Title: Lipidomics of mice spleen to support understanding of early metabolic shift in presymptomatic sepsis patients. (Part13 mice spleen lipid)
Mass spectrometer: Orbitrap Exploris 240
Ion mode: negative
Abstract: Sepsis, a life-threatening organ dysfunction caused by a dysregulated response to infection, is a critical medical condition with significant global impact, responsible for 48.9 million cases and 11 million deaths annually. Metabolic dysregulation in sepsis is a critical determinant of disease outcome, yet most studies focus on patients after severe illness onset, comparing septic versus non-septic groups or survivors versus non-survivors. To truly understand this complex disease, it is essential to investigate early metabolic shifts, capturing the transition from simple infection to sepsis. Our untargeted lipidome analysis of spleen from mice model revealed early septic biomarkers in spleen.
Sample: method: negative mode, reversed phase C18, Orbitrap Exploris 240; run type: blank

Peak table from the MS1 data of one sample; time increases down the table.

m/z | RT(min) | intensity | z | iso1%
1027.158 | 9.63 | 2.4e5 | 1 | 67
1073.107 | 9.63 | 2.2e5 | - | -
967.192 | 9.63 | 1.6e5 | 1 | 75
878.143 | 9.63 | 1.4e5 | 1 | 59
801.126 | 9.63 | 1.4e5 | - | -
802.126 | 9.64 | 1.3e5 | - | -
1075.102 | 9.64 | 1.1e5 | 1 | 67
595.099 | 9.64 | 1.1e5 | 1 | 55
1070.113 | 9.65 | 3.0e5 | 1 | 82
1080.143 | 9.65 | 1.7e5 | - | -
1051.190 | 9.65 | 1.2e5 | 1 | 83
1019.199 | 9.65 | 1.1e5 | 1 | 64
1095.219 | 9.65 | 1.1e5 | 1 | 87
1025.157 | 9.66 | 2.2e5 | 1 | 100
1082.141 | 9.66 | 1.4e5 | 1 | 68
1074.103 | 9.67 | 2.0e5 | - | -
1072.108 | 9.68 | 2.9e5 | - | -
1013.089 | 9.78 | 1.7e5 | 1 | 96
1257.997 | 9.79 | 2.4e5 | 1 | 91
1089.126 | 9.79 | 1.5e5 | 1 | 52
1255.998 | 9.80 | 1.6e5 | 1 | 103
743.139 | 9.80 | 1.3e5 | - | -
1247.966 | 9.80 | 1.2e5 | 1 | 80
1032.091 | 9.83 | 2.9e5 | 1 | 71
1030.094 | 9.83 | 2.1e5 | 1 | 83
1042.121 | 9.83 | 2.0e5 | 1 | 66
976.020 | 9.86 | 1.9e5 | - | -
980.149 | 9.86 | 1.2e5 | - | -
1035.986 | 9.88 | 8.3e5 | 1 | 75
986.045 | 9.88 | 6.8e5 | 1 | 63
963.119 | 9.88 | 6.1e5 | 1 | 86
985.042 | 9.88 | 4.3e5 | - | -
1059.046 | 9.88 | 3.9e5 | - | -
1040.120 | 9.88 | 3.5e5 | 1 | 66
978.018 | 9.88 | 3.5e5 | 1 | 64
1062.063 | 9.88 | 2.5e5 | - | -
977.020 | 9.88 | 1.9e5 | - | -
999.077 | 9.88 | 1.7e5 | 1 | 71
1061.058 | 9.88 | 1.7e5 | - | -
1064.065 | 9.88 | 1.3e5 | 1 | 58
1060.983 | 9.88 | 1.1e5 | 1 | 74
1057.044 | 9.89 | 5.2e5 | - | -
1037.120 | 9.89 | 4.1e5 | 1 | 88
977.152 | 9.89 | 2.7e5 | 1 | 90
1020.020 | 9.89 | 1.2e5 | 1 | 71
1018.022 | 9.90 | 1.1e5 | 1 | 78
983.045 | 9.91 | 5.2e5 | - | -
1063.064 | 9.91 | 1.5e5 | - | -
1039.119 | 9.94 | 3.5e5 | - | -
1060.050 | 9.94 | 2.7e5 | - | -
1058.042 | 9.95 | 6.7e5 | - | -
984.042 | 9.95 | 6.2e5 | - | -
1056.044 | 9.95 | 6.0e5 | - | -
982.045 | 9.95 | 5.8e5 | - | -
966.110 | 9.95 | 5.2e5 | 1 | 76
992.072 | 9.95 | 4.0e5 | 1 | 75
221.025 | 9.95 | 3.1e5 | - | -
217.866 | 9.95 | 3.1e5 | - | -
352.853 | 9.95 | 2.8e5 | - | -
239.949 | 9.95 | 2.7e5 | - | -
958.071 | 9.95 | 2.5e5 | - | -
341.049 | 9.95 | 2.4e5 | - | -
229.874 | 9.95 | 1.6e5 | - | -
313.968 | 9.95 | 1.5e5 | - | -
976.132 | 9.95 | 1.3e5 | - | -
512.166 | 9.95 | 1.2e5 | - | -
1162.054 | 9.95 | 1.1e5 | 1 | 63
1071.166 | 9.97 | 2.5e5 | 1 | 100
947.178 | 9.97 | 1.4e5 | - | -
1199.030 | 9.97 | 1.1e5 | - | -
956.072 | 9.98 | 1.9e5 | 1 | 76
959.072 | 9.99 | 1.7e5 | - | -
948.179 | 9.99 | 1.4e5 | 1 | 88
1028.161 | 10.01 | 1.2e5 | - | -
219.892 | 10.05 | 1.5e5 | - | -
1097.198 | 10.09 | 2.0e5 | - | -
1021.182 | 10.13 | 3.5e5 | 1 | 66
1082.121 | 10.13 | 2.9e5 | 1 | 96
1019.182 | 10.13 | 2.7e5 | 1 | 92
1053.168 | 10.13 | 2.4e5 | - | -
1055.167 | 10.13 | 2.3e5 | - | -
1098.199 | 10.13 | 1.9e5 | 1 | 96
996.095 | 10.13 | 1.6e5 | 1 | 86
983.205 | 10.13 | 1.5e5 | 1 | 83
1047.200 | 10.13 | 1.2e5 | 1 | 81
1075.092 | 10.14 | 3.8e5 | - | -
1085.123 | 10.14 | 2.0e5 | - | -
1006.119 | 10.14 | 1.0e5 | - | -
1110.063 | 10.16 | 1.0e5 | - | -
1077.091 | 10.17 | 1.5e5 | 1 | 59
1054.169 | 10.18 | 2.2e5 | - | -
1056.167 | 10.18 | 1.2e5 | 1 | 52
595.099 | 10.18 | 1.1e5 | 1 | 58
893.155 | 10.20 | 9.4e5 | 1 | 79
1074.093 | 10.20 | 5.8e5 | - | -
1092.058 | 10.20 | 5.6e5 | 1 | 78
1072.095 | 10.20 | 5.2e5 | 1 | 86
1126.035 | 10.20 | 3.9e5 | 1 | 87
1076.091 | 10.20 | 2.8e5 | - | -
1029.191 | 10.20 | 1.4e5 | - | -
1142.061 | 10.20 | 1.3e5 | 1 | 50
1127.163 | 10.20 | 1.2e5 | - | -
1113.062 | 10.20 | 1.1e5 | - | -
1138.063 | 10.21 | 6.4e5 | 1 | 71
875.145 | 10.21 | 6.3e5 | 1 | 79
1128.034 | 10.21 | 6.1e5 | 1 | 88
1136.065 | 10.21 | 4.9e5 | 1 | 88
1007.166 | 10.21 | 4.6e5 | 1 | 91
1102.087 | 10.21 | 3.8e5 | 1 | 73
1091.060 | 10.21 | 3.5e5 | - | -
1100.089 | 10.21 | 3.4e5 | 1 | 93
1002.172 | 10.21 | 1.9e5 | - | -
1001.171 | 10.21 | 1.8e5 | - | -
1030.187 | 10.21 | 1.6e5 | 1 | 60
1038.117 | 10.21 | 1.6e5 | - | -
1128.161 | 10.21 | 1.5e5 | 1 | 90
1079.188 | 10.21 | 1.4e5 | 1 | 76
297.869 | 10.21 | 1.1e5 | - | -
1151.036 | 10.21 | 1.1e5 | - | -
1003.170 | 10.22 | 2.6e5 | 1 | 72
1036.119 | 10.22 | 1.5e5 | - | -
1011.153 | 10.23 | 1.1e5 | - | -
1090.059 | 10.24 | 3.5e5 | - | -
1037.120 | 10.24 | 1.8e5 | - | -
1039.119 | 10.24 | 1.1e5 | - | -
1114.065 | 10.25 | 1.1e5 | - | -
303.939 | 10.27 | 1.7e5 | - | -
1063.137 | 10.30 | 1.2e5 | - | -
1208.059 | 10.31 | 1.8e5 | - | -
1186.000 | 10.31 | 1.4e5 | 1 | 106
1189.133 | 10.31 | 1.1e5 | 1 | 66
1198.029 | 10.32 | 6.0e5 | 1 | 75
1196.031 | 10.32 | 4.0e5 | 1 | 88
954.123 | 10.32 | 1.9e5 | - | -
1206.061 | 10.32 | 1.5e5 | 1 | 96
956.122 | 10.32 | 1.2e5 | 1 | 78
1090.156 | 10.32 | 1.2e5 | 1 | 57
1030.157 | 10.33 | 3.5e5 | 1 | 45
1188.000 | 10.33 | 2.6e5 | - | -
1190.997 | 10.33 | 1.4e5 | 1 | 70
953.122 | 10.35 | 2.4e5 | - | -
1202.027 | 10.35 | 1.7e5 | 1 | 51
1209.062 | 10.35 | 1.2e5 | 1 | 79
1029.158 | 10.36 | 7.5e5 | - | -
1188.999 | 10.36 | 2.2e5 | 1 | 94
1187.133 | 10.36 | 1.2e5 | 1 | 96
1088.156 | 10.36 | 1.1e5 | - | -
926.081 | 10.41 | 1.0e6 | 1 | 74
918.051 | 10.41 | 6.1e5 | 1 | 74
936.110 | 10.41 | 5.6e5 | 1 | 65
916.053 | 10.41 | 4.6e5 | 1 | 73
976.017 | 10.41 | 2.5e5 | 1 | 84
988.045 | 10.42 | 9.2e5 | 1 | 62
986.047 | 10.42 | 6.2e5 | 1 | 88
978.016 | 10.42 | 3.3e5 | 1 | 73
946.136 | 10.42 | 1.2e5 | 1 | 79
998.091 | 10.44 | 6.7e5 | 1 | 63
917.185 | 10.44 | 6.3e5 | 1 | 82
996.090 | 10.44 | 6.0e5 | 1 | 83
903.152 | 10.44 | 4.7e5 | 1 | 71
1008.122 | 10.44 | 4.6e5 | 1 | 41
1006.123 | 10.44 | 4.2e5 | 1 | 101
977.162 | 10.44 | 3.8e5 | 1 | 87
922.080 | 10.44 | 3.5e5 | 1 | 78
932.105 | 10.45 | 2.4e5 | - | -
1150.123 | 10.46 | 1.3e5 | - | -
1023.199 | 10.47 | 2.1e5 | 1 | 65
935.110 | 10.47 | 1.8e5 | - | -
943.184 | 10.47 | 1.8e5 | - | -
1138.147 | 10.47 | 1.4e5 | - | -
933.106 | 10.48 | 2.0e5 | - | -
1012.201 | 10.48 | 1.7e5 | - | -
1100.213 | 10.49 | 9.2e5 | 1 | 50
1085.128 | 10.49 | 9.1e5 | 1 | 100
967.192 | 10.49 | 6.3e5 | - | -
1168.115 | 10.49 | 3.3e5 | 1 | 33
1113.147 | 10.49 | 2.7e5 | - | -
462.117 | 10.49 | 2.3e5 | - | -
970.198 | 10.49 | 2.2e5 | 1 | 76
945.182 | 10.49 | 2.2e5 | - | -
983.205 | 10.49 | 2.0e5 | - | -
896.154 | 10.49 | 2.0e5 | 1 | 57
1145.199 | 10.49 | 1.9e5 | - | -
908.208 | 10.50 | 1.1e6 | 1 | 85
727.107 | 10.50 | 4.7e5 | 1 | 71
893.154 | 10.50 | 4.1e5 | 1 | 84
1131.117 | 10.50 | 3.7e5 | - | -
877.140 | 10.50 | 2.3e5 | - | -
944.185 | 10.50 | 2.3e5 | - | -
890.198 | 10.50 | 2.0e5 | 1 | 86
985.205 | 10.50 | 1.7e5 | - | -
1068.221 | 10.50 | 1.6e5 | - | -
461.116 | 10.52 | 4.2e5 | - | -
1164.121 | 10.52 | 4.1e5 | - | -
1103.117 | 10.52 | 2.7e5 | - | -
1177.153 | 10.52 | 2.4e5 | - | -
1072.146 | 10.52 | 2.1e5 | - | -
1127.177 | 10.53 | 1.2e6 | - | -
298.047 | 10.53 | 3.7e5 | - | -
968.190 | 10.53 | 3.5e5 | - | -
